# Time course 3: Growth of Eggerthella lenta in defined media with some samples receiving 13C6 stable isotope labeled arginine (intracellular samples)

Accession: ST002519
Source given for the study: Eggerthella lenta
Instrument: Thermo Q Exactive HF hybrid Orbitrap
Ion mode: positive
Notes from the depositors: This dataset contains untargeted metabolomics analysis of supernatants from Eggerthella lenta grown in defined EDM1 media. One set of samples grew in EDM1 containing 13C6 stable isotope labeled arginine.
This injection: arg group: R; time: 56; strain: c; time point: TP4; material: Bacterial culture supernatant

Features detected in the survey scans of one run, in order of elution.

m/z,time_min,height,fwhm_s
540.724,1.83,4.1e4,4
196.180,1.84,2.4e5,13
99.969,1.84,7.3e4,8
350.910,1.84,7.3e4,3
214.119,1.84,7.0e4,4
228.008,1.84,6.2e4,32
156.139,1.84,4.8e4,6
246.006,1.85,7.8e4,3
182.022,1.85,4.5e4,6
388.255,1.86,3.0e5,6
103.131,1.86,5.0e4,29
214.071,1.88,3.4e5,3
182.969,1.88,8.2e4,9
200.237,1.88,7.7e4,10
314.014,1.88,5.5e4,23
394.353,1.88,5.4e4,8
158.081,1.88,5.2e4,3
178.035,1.88,4.3e4,10
96.961,1.88,1.6e5,23
258.279,1.88,6.7e4,2
74.085,1.88,6.1e4,34
329.317,1.89,1.7e5,23
233.122,1.89,6.5e4,43
176.144,1.89,4.9e4,6
438.379,1.89,4.5e4,11
184.181,1.89,4.1e4,6
183.985,1.91,1.7e5,7
227.176,1.91,1.6e5,12
215.105,1.91,1.3e5,15
214.064,1.91,1.2e5,4
198.196,1.91,9.4e4,11
318.908,1.91,8.1e4,45
219.048,1.91,5.9e4,5
218.091,1.91,5.6e4,22
212.212,1.91,4.1e4,9
195.157,1.91,3.9e5,347
432.281,1.91,1.9e5,6
140.967,1.91,8.3e4,7
218.154,1.91,4.7e4,23
194.118,1.91,4.6e4,3
71.972,1.91,4.4e4,77
156.139,1.91,4.2e4,8
214.109,1.94,3.4e5,9
180.102,1.94,4.7e4,4
159.169,1.94,6.3e4,22
230.248,1.95,3.5e5,3
100.932,1.95,3.1e5,13
141.953,1.95,3.0e5,12
182.976,1.95,2.6e5,30
182.977,1.95,2.4e5,51
246.152,1.95,2.1e5,10
182.973,1.95,1.1e5,10
281.295,1.95,8.0e4,2
99.969,1.95,7.7e4,7
208.154,1.95,7.6e4,13
140.967,1.95,7.1e4,8
142.000,1.95,5.3e4,36
313.144,1.95,4.8e4,51
145.097,1.95,4.6e4,17
304.902,1.95,4.4e4,5
302.916,1.95,4.0e4,12
196.156,1.96,9.8e4,5
214.977,1.96,8.0e4,7
136.022,1.96,7.1e4,45
214.057,1.96,7.0e4,6
106.050,1.96,6.7e4,35
355.877,1.96,4.4e4,13
154.123,1.96,3.8e4,5
146.989,1.97,5.6e4,6
168.920,1.98,5.5e4,8
370.368,1.99,7.4e4,2
158.020,1.99,5.0e4,5
460.270,1.99,4.0e4,6
141.953,2.00,2.8e5,20
476.307,2.00,1.3e5,5
214.119,2.00,7.9e4,10
177.980,2.00,5.7e4,22
99.014,2.02,8.9e4,6
196.119,2.02,7.5e4,21
330.301,2.02,7.3e4,6
169.076,2.02,5.2e4,5
110.060,2.02,4.1e4,9
481.725,2.02,3.9e4,4
215.104,2.04,1.1e5,6
242.011,2.04,8.6e4,3
146.097,2.04,5.0e4,3
109.022,2.04,4.6e4,6
188.107,2.04,4.4e4,6
127.123,2.04,4.4e4,25
337.122,2.04,3.9e4,11
214.070,2.05,3.7e5,10
200.979,2.05,1.9e5,6
404.817,2.05,1.4e5,11
198.979,2.05,1.2e5,6
182.998,2.05,1.0e5,29
300.915,2.05,8.8e4,7
342.337,2.05,7.5e4,2
99.014,2.05,7.5e4,2
231.103,2.05,6.7e4,4
187.981,2.05,5.8e4,7
141.992,2.05,5.2e4,8
128.951,2.06,4.5e5,15
130.967,2.06,4.2e5,9
144.976,2.06,1.4e5,21
520.334,2.06,8.8e4,4
144.992,2.06,6.6e4,17
234.115,2.06,5.7e4,22
144.971,2.06,5.0e4,14
198.174,2.06,4.9e4,3
197.168,2.07,9.6e4,9
140.967,2.07,5.9e4,7
316.903,2.08,3.3e5,6
176.960,2.08,3.2e5,7
258.886,2.08,2.5e5,8
276.897,2.08,2.4e5,8
196.180,2.08,2.0e5,14
203.971,2.08,1.9e5,7
301.913,2.08,1.6e5,8
297.918,2.08,1.6e5,8
275.877,2.08,1.4e5,6
363.790,2.08,1.2e5,8
214.054,2.08,1.1e5,9
214.123,2.08,9.5e4,10
160.949,2.08,9.5e4,6
156.954,2.08,9.0e4,6
99.969,2.08,6.1e4,5
144.950,2.08,5.4e4,45
302.305,2.08,4.5e4,6
201.976,2.09,5.0e5,6
197.980,2.09,2.9e5,7
241.003,2.09,2.1e5,6
169.977,2.09,1.7e5,11
298.916,2.09,5.7e4,7
218.982,2.09,5.3e4,3
394.353,2.09,3.9e4,16
153.983,2.10,1.1e5,7
196.152,2.10,8.5e4,11
197.168,2.10,8.4e4,9
99.014,2.10,8.3e4,4
198.196,2.10,8.0e4,4
228.232,2.10,6.9e4,36
314.908,2.10,4.8e4,4
336.312,2.10,3.9e4,4
198.177,2.11,3.0e5,20
106.086,2.11,6.6e4,7
154.123,2.11,4.6e4,8
100.039,2.11,4.4e4,37
343.212,2.11,3.9e4,19
302.269,2.12,3.1e5,6
148.097,2.12,9.9e4,7
99.969,2.12,7.2e4,3
196.222,2.12,5.3e4,11
237.232,2.12,4.7e4,11
112.112,2.13,1.1e5,20
214.060,2.13,9.4e4,8
209.946,2.13,6.4e4,2
218.154,2.13,5.1e4,15
432.239,2.13,4.1e4,17
61.040,2.14,4.3e5,57
85.076,2.14,2.0e5,11
113.071,2.14,6.8e4,48
434.822,2.14,6.2e4,36
127.087,2.14,5.3e4,13
564.359,2.14,5.1e4,5
248.863,2.14,5.0e4,8
135.102,2.14,5.0e4,14
196.179,2.15,2.4e5,35
86.060,2.15,2.2e5,10
134.081,2.15,1.4e5,5
214.977,2.15,6.4e4,6
99.013,2.15,6.4e4,3
194.118,2.15,4.1e4,12
161.974,2.15,4.0e4,22
210.185,2.15,3.9e4,10
198.177,2.16,2.9e5,14
214.035,2.16,2.7e5,6
214.150,2.16,2.2e5,7
196.120,2.16,7.8e4,19
366.798,2.16,6.1e4,5
449.815,2.16,5.2e4,14
227.220,2.16,4.9e4,22
114.935,2.16,4.6e4,14
132.066,2.16,4.2e4,8
178.991,2.16,4.0e4,13
369.384,2.17,6.9e4,3
221.994,2.17,5.4e4,19
494.812,2.17,3.9e4,16
177.980,2.17,3.8e4,11
214.109,2.18,3.8e5,6
100.932,2.18,3.1e5,29
274.274,2.18,2.5e5,9
74.060,2.18,1.8e5,13
115.964,2.18,1.6e5,27
183.984,2.18,1.2e5,10
141.970,2.18,9.7e4,9
141.928,2.18,8.5e4,17
183.001,2.18,7.9e4,18
214.057,2.18,7.8e4,5
108.518,2.18,6.5e4,23
213.974,2.18,5.4e4,22
536.728,2.18,4.8e4,6
214.064,2.19,1.5e5,17
213.213,2.19,1.4e5,9
214.119,2.19,1.1e5,8
184.540,2.19,5.7e4,13
331.917,2.19,5.7e4,28
187.981,2.19,5.1e4,7
355.877,2.19,4.1e4,12
304.902,2.20,4.4e4,27
99.014,2.21,9.6e4,3
137.999,2.21,5.4e4,9
99.092,2.21,5.1e4,12
119.072,2.21,5.1e4,15
178.035,2.21,4.7e4,15
357.824,2.21,4.0e4,6
214.050,2.22,6.2e4,5
196.152,2.22,6.1e4,2
309.896,2.22,5.0e4,30
214.067,2.23,2.9e5,8
215.105,2.23,1.2e5,7
214.116,2.23,1.2e5,6
198.174,2.23,7.6e4,4
78.042,2.23,6.4e4,32
214.039,2.23,5.9e4,3
139.993,2.23,3.9e4,9
124.076,2.24,6.3e4,16
196.184,2.25,7.7e4,3
206.067,2.25,5.5e4,54
219.048,2.25,5.2e4,15
214.060,2.26,9.1e4,7
432.823,2.26,4.8e4,36
345.037,2.27,1.0e5,6
214.977,2.27,8.4e4,8
140.967,2.27,7.9e4,6
182.022,2.27,4.1e4,6
96.961,2.27,1.1e5,4
181.015,2.27,4.3e4,7
156.150,2.29,4.1e4,14
218.091,2.29,3.8e4,6
214.147,2.30,2.9e5,20
144.976,2.30,1.0e5,18
184.990,2.30,9.5e4,5
215.104,2.30,8.7e4,5
141.990,2.30,8.4e4,6
183.031,2.30,6.7e4,9
182.970,2.30,4.9e4,7
99.055,2.31,4.2e4,17
226.013,2.31,1.1e5,44
214.029,2.32,2.1e5,6
353.911,2.33,5.8e5,6
214.151,2.33,1.9e5,5
430.389,2.33,6.2e4,3
458.815,2.33,5.9e4,4
272.903,2.33,5.7e4,16
164.107,2.33,4.0e4,8
288.290,2.34,3.4e5,22
312.884,2.34,3.0e5,5
330.895,2.34,8.1e4,6
196.153,2.34,5.7e4,9
378.906,2.36,1.2e5,3
215.105,2.36,1.0e5,9
351.916,2.36,8.0e4,5
354.914,2.36,7.2e4,5
214.056,2.36,6.7e4,5
310.889,2.36,5.8e4,3
239.149,2.36,5.2e4,14
358.368,2.36,5.1e4,3
313.321,2.36,4.7e4,2
336.311,2.36,4.0e4,7
77.039,2.37,6.1e5,2
141.953,2.37,2.3e5,6
113.035,2.37,2.0e5,5
213.213,2.37,1.4e5,6
196.206,2.37,1.0e5,6
168.066,2.37,7.4e4,21
140.967,2.37,5.7e4,16
196.943,2.37,4.2e4,5
119.975,2.37,4.1e4,2
371.316,2.37,4.0e4,3
99.014,2.38,8.0e4,16
187.981,2.38,5.5e4,4
214.144,2.39,2.2e5,4
214.126,2.39,6.0e4,3
316.212,2.40,2.3e5,3
142.004,2.40,1.9e5,15
197.169,2.40,7.4e4,3
214.052,2.40,5.7e4,12
212.118,2.40,5.4e4,9
126.128,2.40,4.8e4,20
221.994,2.40,4.8e4,58
198.135,2.40,4.2e4,10
181.170,2.40,4.1e4,16
61.040,2.41,5.3e5,14
214.071,2.41,3.9e5,6
402.358,2.41,1.9e5,4
217.098,2.41,6.7e4,16
214.116,2.42,1.1e5,8
155.154,2.44,1.7e5,8
144.976,2.44,9.2e4,10
214.129,2.44,4.3e4,4
270.316,2.46,2.7e5,4
114.956,2.46,1.7e5,46
330.337,2.46,1.6e5,3
196.220,2.46,8.4e4,17
183.031,2.46,7.6e4,15
214.134,2.46,6.5e4,9
464.723,2.46,5.4e4,31
213.975,2.46,4.6e4,10
128.963,2.46,4.4e4,6
76.070,2.46,4.2e4,2
272.295,2.47,5.6e5,5
198.177,2.47,2.9e5,16
182.973,2.47,7.6e4,8
213.208,2.47,7.3e4,6
248.863,2.47,5.2e4,21
210.185,2.47,5.2e4,9
112.076,2.47,4.8e4,30
100.078,2.47,4.8e4,13
223.054,2.47,4.3e4,5
363.790,2.47,4.1e4,5
320.884,2.47,4.0e4,12
219.048,2.48,5.0e4,15
194.118,2.48,4.8e4,40
144.989,2.49,1.1e5,56
197.168,2.49,1.1e5,24
196.156,2.49,1.1e5,9
184.206,2.49,8.7e4,7
198.196,2.49,7.5e4,3
212.201,2.49,5.9e4,4
178.123,2.49,3.9e4,3
97.973,2.49,3.9e4,4
285.290,2.50,9.2e4,5
379.249,2.50,4.9e4,4
214.109,2.51,3.4e5,8
316.321,2.51,1.5e5,5
196.187,2.51,7.2e4,16
302.269,2.51,5.5e4,9
165.114,2.51,4.0e4,7
271.275,2.53,1.2e5,9
214.119,2.53,9.1e4,25
234.115,2.53,5.4e4,20
96.961,2.54,1.2e5,13
61.040,2.55,4.7e5,13
214.150,2.55,2.5e5,8
99.014,2.56,6.5e4,5
228.008,2.56,5.1e4,7
144.976,2.57,9.0e4,12
246.243,2.57,8.1e4,9
228.268,2.57,6.5e4,7
178.035,2.57,5.7e4,24
196.222,2.57,5.6e4,4
317.216,2.57,4.2e4,6
193.142,2.57,4.1e4,16
197.980,2.57,3.9e4,10
196.152,2.58,7.3e4,3
154.123,2.58,4.7e4,30
200.075,2.58,4.7e4,25
80.050,2.58,4.6e4,39
176.960,2.59,4.6e4,14
214.060,2.59,1.1e5,7
182.941,2.59,7.5e4,10
404.817,2.59,5.5e4,13
449.815,2.59,5.1e4,19
260.151,2.59,4.0e4,6
272.295,2.60,4.7e5,5
183.985,2.60,1.2e5,13
112.018,2.60,1.2e5,9
302.289,2.60,1.1e5,17
198.196,2.60,9.9e4,6
385.379,2.60,8.9e4,5
74.099,2.60,8.0e4,9
93.046,2.60,5.4e4,8
401.262,2.60,4.4e4,6
214.126,2.61,7.6e4,3
214.112,2.62,2.0e5,3
196.156,2.62,1.1e5,6
196.153,2.62,7.3e4,3
99.014,2.62,6.5e4,5
98.014,2.62,5.7e4,11
214.050,2.62,3.9e4,3
301.285,2.63,5.2e5,17
212.119,2.63,8.5e4,5
74.100,2.63,6.8e4,4
182.969,2.63,5.6e4,18
90.507,2.63,5.3e4,24
195.399,2.63,3.8e4,3
140.967,2.64,5.3e4,8
74.094,2.65,8.2e4,6
214.053,2.65,6.2e4,4
177.980,2.65,4.3e4,64
348.311,2.66,6.4e4,8
152.107,2.66,4.1e4,7
197.168,2.67,1.0e5,19
213.208,2.67,7.3e4,4
115.964,2.68,1.2e5,34
215.105,2.68,9.9e4,6
214.977,2.68,6.9e4,4
198.181,2.69,2.2e5,5
99.969,2.69,4.7e4,4
164.107,2.69,4.4e4,16
